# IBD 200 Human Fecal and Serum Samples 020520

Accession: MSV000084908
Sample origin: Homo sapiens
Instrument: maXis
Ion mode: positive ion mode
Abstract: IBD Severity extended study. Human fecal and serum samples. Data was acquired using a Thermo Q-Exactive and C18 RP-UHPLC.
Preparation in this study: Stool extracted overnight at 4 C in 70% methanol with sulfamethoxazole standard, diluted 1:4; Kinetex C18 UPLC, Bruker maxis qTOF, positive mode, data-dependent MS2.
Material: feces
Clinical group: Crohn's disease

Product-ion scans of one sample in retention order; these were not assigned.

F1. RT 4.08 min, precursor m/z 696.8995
MZ;rel_int
622.040;60
601.022;61
583.280;57
287.144;62
177.112;100
133.085;52
131.066;56
89.058;53

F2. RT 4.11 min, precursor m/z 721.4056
MZ;rel_int
719.887;25
719.390;22
718.887;85
718.394;100
710.402;19
623.042;18
605.395;17
349.182;22
309.678;18
221.141;34
177.110;49
155.067;20
133.085;80
89.060;47

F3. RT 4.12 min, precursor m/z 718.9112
MZ;rel_int
710.393;34
560.346;37
437.226;35
261.132;34
250.140;36
177.112;43
151.094;38
133.086;98
89.060;100

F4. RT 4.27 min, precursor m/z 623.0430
MZ;rel_int
559.012;5
558.021;26
541.004;11
540.005;100
477.987;32
475.993;16
457.984;6
455.985;15
415.972;12
413.974;14
393.967;20
351.958;6
331.951;10
289.944;7

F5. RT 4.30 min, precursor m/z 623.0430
MZ;rel_int
558.015;30
541.006;11
540.005;100
477.988;37
475.994;21
457.986;6
455.987;17
415.970;11
413.975;14
393.971;19
351.957;8
331.952;8

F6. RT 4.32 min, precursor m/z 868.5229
MZ;rel_int
578.850;100
479.428;90

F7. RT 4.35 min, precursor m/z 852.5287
MZ;rel_int
716.757;94
655.619;91
355.043;100
227.952;91

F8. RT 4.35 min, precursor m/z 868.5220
MZ;rel_int
868.511;100
541.014;5

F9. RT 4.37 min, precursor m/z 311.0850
MZ;rel_int
245.101;6
230.078;4
218.021;7
173.056;16
157.078;7
156.075;100
156.009;17
155.065;6
154.059;19
141.052;10
127.050;5
124.049;4
109.046;5
108.043;59
93.053;4
92.048;56
65.038;8

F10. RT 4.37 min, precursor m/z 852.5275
MZ;rel_int
852.510;100

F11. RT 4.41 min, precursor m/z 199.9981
MZ;rel_int
194.991;27
176.979;100
175.978;8
174.980;25
168.966;11
159.970;7
158.968;72
156.972;15
150.953;22
140.958;51
138.962;18
132.927;8
123.946;7
122.948;93
120.951;20
116.930;8
114.919;7
112.989;8
100.938;9
96.994;8
96.937;8
91.053;16
89.939;8
84.959;29
76.926;21
74.930;49
72.936;20
71.928;16

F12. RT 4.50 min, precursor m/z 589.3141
MZ;rel_int
467.234;12
465.231;6
464.217;5
379.085;4
345.170;6
344.171;20
343.164;100
297.127;7
163.067;4

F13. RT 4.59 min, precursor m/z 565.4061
MZ;rel_int
457.957;95
444.002;100

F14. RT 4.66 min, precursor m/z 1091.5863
MZ;rel_int
750.473;5
600.397;10
599.391;30
582.408;6
581.386;10
573.413;6
501.149;5
442.371;9
441.371;32
425.371;11
424.362;44
423.363;100
406.357;5
405.353;18
339.086;9
321.084;14
291.069;8
273.058;5
229.195;5
207.174;6
203.180;5
189.159;8
163.058;38
145.049;6
141.016;9
133.048;6
125.136;5
90.977;8

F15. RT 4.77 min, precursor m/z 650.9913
MZ;rel_int
622.027;14
613.337;7
524.987;6
295.167;6
254.141;12
251.087;8
243.150;5
243.124;6
232.129;6
221.131;7
188.100;15
177.111;32
175.098;5
168.106;7
166.088;14
155.098;8
146.092;8
144.077;7
134.085;6
133.085;100
124.080;36
102.066;45
90.063;6
89.059;91
87.043;12
80.054;14
73.064;8
73.028;13

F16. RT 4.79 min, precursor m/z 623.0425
MZ;rel_int
558.014;31
541.009;15
540.005;100
478.991;5
477.988;39
475.991;18
457.983;6
455.986;14
415.969;10
413.973;15
393.969;18
351.961;8
331.951;7
177.110;7
133.084;15
124.079;6
102.066;5
89.058;10

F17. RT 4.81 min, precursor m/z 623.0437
MZ;rel_int
602.024;6
558.015;30
541.011;13
540.006;100
478.991;5
477.988;36
475.996;20
455.986;20
415.970;15
413.975;12
393.969;20
353.950;5
351.961;8
331.952;9
290.925;6
287.945;6
133.084;5
89.058;5

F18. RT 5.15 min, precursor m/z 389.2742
MZ;rel_int
353.245;80
335.234;100
317.224;46
297.182;27
245.153;27
243.172;28
243.135;30
235.145;32
227.141;35
225.164;38
223.146;31
211.146;35
209.130;34
199.145;40
197.130;48
185.132;27
183.114;47
171.115;33
169.098;29
159.115;37
147.116;29
145.099;58
143.083;43
133.099;43
123.079;28
119.083;34
95.083;39
93.067;33

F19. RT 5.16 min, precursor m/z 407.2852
MZ;rel_int
354.249;29
353.246;94
335.233;38
308.243;16
307.240;92
285.184;23
271.169;15
245.150;17
244.139;16
243.136;100
239.173;14
231.173;15
227.142;18
225.161;23
214.165;21
213.162;76
211.147;21
199.147;29
197.131;42
185.130;24
163.109;16
159.114;24
157.100;22
147.115;44
145.100;40
143.084;27
119.084;19
105.070;15

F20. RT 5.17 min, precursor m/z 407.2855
MZ;rel_int
371.255;26
354.249;35
353.246;100
335.236;51
325.252;19
308.242;27
307.240;96
244.139;19
243.136;100
225.162;30
225.127;18
213.162;96
211.145;25
199.146;51
197.131;69
185.130;23
183.115;30
171.114;24
163.110;22
159.115;45
157.099;30
147.115;34
145.099;45
143.085;20
131.084;23
119.084;29
107.084;25
105.068;31

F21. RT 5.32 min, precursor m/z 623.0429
MZ;rel_int
559.019;6
558.015;31
541.010;11
540.007;100
477.990;36
475.990;17
457.985;5
455.984;16
415.973;13
413.976;12
393.970;17
351.959;9
331.949;6
329.957;5
289.939;7

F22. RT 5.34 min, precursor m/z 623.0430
MZ;rel_int
558.013;28
541.009;11
540.006;100
478.987;6
477.990;36
475.995;20
455.988;16
415.973;9
413.978;12
393.966;13
353.955;5
351.959;7
331.954;8
289.942;6

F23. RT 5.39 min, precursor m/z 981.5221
MZ;rel_int
523.110;51
499.237;100

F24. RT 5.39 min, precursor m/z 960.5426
MZ;rel_int
635.406;4
617.411;9
601.403;5
600.399;11
599.393;27
581.384;4
442.374;34
441.372;100
424.363;24
423.361;69
405.350;7
383.327;6
339.093;8
325.107;7
321.079;9
247.204;6
203.176;4
163.058;24
145.048;8

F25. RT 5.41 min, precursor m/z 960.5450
MZ;rel_int
636.425;6
635.426;10
617.409;11
601.389;5
600.388;6
599.396;35
501.149;6
459.392;6
442.374;33
441.371;100
425.373;7
424.365;27
423.361;60
405.350;9
383.321;7
365.322;6
339.090;9
321.080;6
315.267;9
247.202;8
217.189;12
207.171;7
203.173;8
177.036;6
163.058;38
159.026;5
145.048;6
141.016;13

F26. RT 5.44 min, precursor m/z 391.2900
MZ;rel_int
356.264;24
355.261;100
337.252;13
261.182;14
259.167;14
247.167;15
245.153;14
227.177;12
227.140;11
213.162;44
207.137;12
201.162;10
199.146;17
185.131;12
175.147;10
173.132;12
161.131;23
159.115;29
157.100;18
147.115;31
145.099;31
133.100;33
131.084;17
121.098;14
119.084;17
107.084;20
105.068;21
95.085;12

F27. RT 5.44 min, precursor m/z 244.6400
MZ;rel_int
233.127;30
224.122;100
217.074;18
215.117;50
206.112;58
203.100;18
197.106;43
196.090;30
185.047;23
183.083;35
177.081;20
170.076;65
169.067;37
159.115;23
147.117;28
146.106;19
145.100;32
139.006;21
119.084;28
115.976;21
107.084;59
105.069;46
97.966;58
95.084;27
93.069;26
91.053;32
81.069;41
79.054;25

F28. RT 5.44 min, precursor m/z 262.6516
MZ;rel_int
254.205;6
242.134;15
233.127;36
224.123;100
215.117;43
206.112;29
203.099;13
197.104;14
196.090;12
191.100;9
190.091;8
183.086;8
177.085;13
170.075;17
169.068;11
167.039;6
159.114;9
147.114;6
139.006;6
133.099;7
131.085;7
119.084;8
107.083;16
105.068;19
97.965;7
95.083;6
91.052;8
81.069;6

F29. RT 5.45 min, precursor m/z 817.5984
MZ;rel_int
391.283;5
374.276;27
373.272;98
356.265;27
355.262;100

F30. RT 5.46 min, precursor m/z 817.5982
MZ;rel_int
391.283;5
374.276;27
373.272;98
356.265;27
355.262;100

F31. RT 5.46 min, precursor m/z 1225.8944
MZ;rel_int
819.590;14
818.586;52
817.583;100
800.576;5
799.573;11
391.283;5
374.276;9
373.273;36
355.262;8

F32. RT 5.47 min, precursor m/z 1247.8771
MZ;rel_int
841.572;14
840.569;50
839.565;100
817.583;4
432.280;5
431.276;21

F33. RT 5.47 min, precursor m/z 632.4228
MZ;rel_int
465.252;11
447.240;7
437.271;6
431.273;6
428.268;6
419.263;5
410.254;4
374.276;12
373.272;39
356.266;24
355.262;100
337.249;4

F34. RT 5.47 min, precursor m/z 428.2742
MZ;rel_int
373.272;5
356.265;26
355.262;100
245.154;4

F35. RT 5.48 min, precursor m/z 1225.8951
MZ;rel_int
819.589;15
818.587;53
817.583;100
800.575;6
799.571;11
391.283;6
374.276;10
373.273;36
355.263;11

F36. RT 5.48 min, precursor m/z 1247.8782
MZ;rel_int
841.571;16
840.568;50
839.566;100
818.591;5
432.280;5
431.275;23

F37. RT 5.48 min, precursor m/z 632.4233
MZ;rel_int
623.404;5
465.252;11
447.242;4
437.270;6
431.277;10
428.771;5
428.267;6
410.258;4
401.252;4
374.277;14
373.273;51
356.265;27
355.262;100
337.250;4

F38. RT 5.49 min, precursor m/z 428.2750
MZ;rel_int
373.272;8
356.265;25
355.262;100

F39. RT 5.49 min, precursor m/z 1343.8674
MZ;rel_int
841.573;13
840.569;54
839.564;100

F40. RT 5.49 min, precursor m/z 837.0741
MZ;rel_int
817.581;5
632.410;6
449.287;6
432.278;19
431.275;100
426.320;14
373.272;8
355.262;5

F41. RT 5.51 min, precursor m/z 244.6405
MZ;rel_int
233.128;41
224.122;100
215.118;39
206.112;54
203.100;22
203.056;19
197.104;55
190.089;20
185.047;29
183.084;25
177.086;32
175.026;22
170.076;65
169.068;23
161.068;26
159.114;22
157.016;20
146.107;21
143.054;22
131.085;27
119.084;48
107.084;64
105.069;64
97.966;77
95.085;29
93.069;32
81.069;39
79.054;23

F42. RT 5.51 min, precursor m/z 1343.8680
MZ;rel_int
841.581;16
840.569;48
839.565;100

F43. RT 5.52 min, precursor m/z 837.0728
MZ;rel_int
817.582;6
632.915;4
632.406;5
449.286;6
432.280;17
431.277;100
426.319;7
373.273;8

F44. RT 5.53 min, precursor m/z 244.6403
MZ;rel_int
235.099;19
233.126;39
224.123;100
215.117;59
206.113;60
203.100;16
203.060;25
197.105;64
196.092;25
195.055;13
190.091;18
183.081;20
175.025;18
170.077;28
169.066;21
161.069;14
147.117;14
145.102;18
136.043;13
131.083;25
124.084;18
107.084;38
105.067;34
97.966;41
95.084;20
93.068;17
91.051;22
81.070;26

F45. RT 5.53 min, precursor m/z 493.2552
MZ;rel_int
490.316;4
483.265;17
467.256;7
466.255;37
465.251;100
453.259;7
449.255;4
448.243;20
447.241;58
435.255;4
431.270;11
430.248;10
429.229;30
411.221;15
393.211;9
355.260;6
327.158;5

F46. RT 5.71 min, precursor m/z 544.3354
MZ;rel_int
492.298;9
491.297;31
490.297;100
381.189;8
338.252;12
337.251;78
320.241;9
319.241;26
295.239;12
293.221;9
241.190;9
236.088;26
227.178;13
227.141;26
218.078;9
213.162;9
211.146;13
209.131;14
199.148;15
192.058;8
187.142;8
185.129;20
159.118;20
158.106;8
154.048;9
133.097;10
107.085;17
105.069;10

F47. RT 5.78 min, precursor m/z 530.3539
MZ;rel_int
512.336;100
428.839;46
364.863;60
256.900;73

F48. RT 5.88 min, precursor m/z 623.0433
MZ;rel_int
559.023;7
558.018;23
541.008;12
540.005;100
477.990;38
475.997;21
455.986;16
416.970;5
415.971;11
413.977;17
395.970;6
393.970;26
353.957;5
351.958;7
331.956;9

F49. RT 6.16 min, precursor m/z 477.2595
MZ;rel_int
468.269;6
467.269;18
451.260;4
450.260;38
449.257;100
433.249;5
432.250;25
431.246;91
414.242;8
413.235;24
396.230;7
395.227;15

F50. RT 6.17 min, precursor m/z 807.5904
MZ;rel_int
805.529;5
449.257;6
434.294;5
433.291;19
417.289;5
416.284;24
415.281;100
358.282;10
357.277;34

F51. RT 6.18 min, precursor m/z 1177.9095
MZ;rel_int
786.598;12
785.594;22
749.572;5
393.299;9
376.292;10
375.289;38
358.281;26
357.278;100
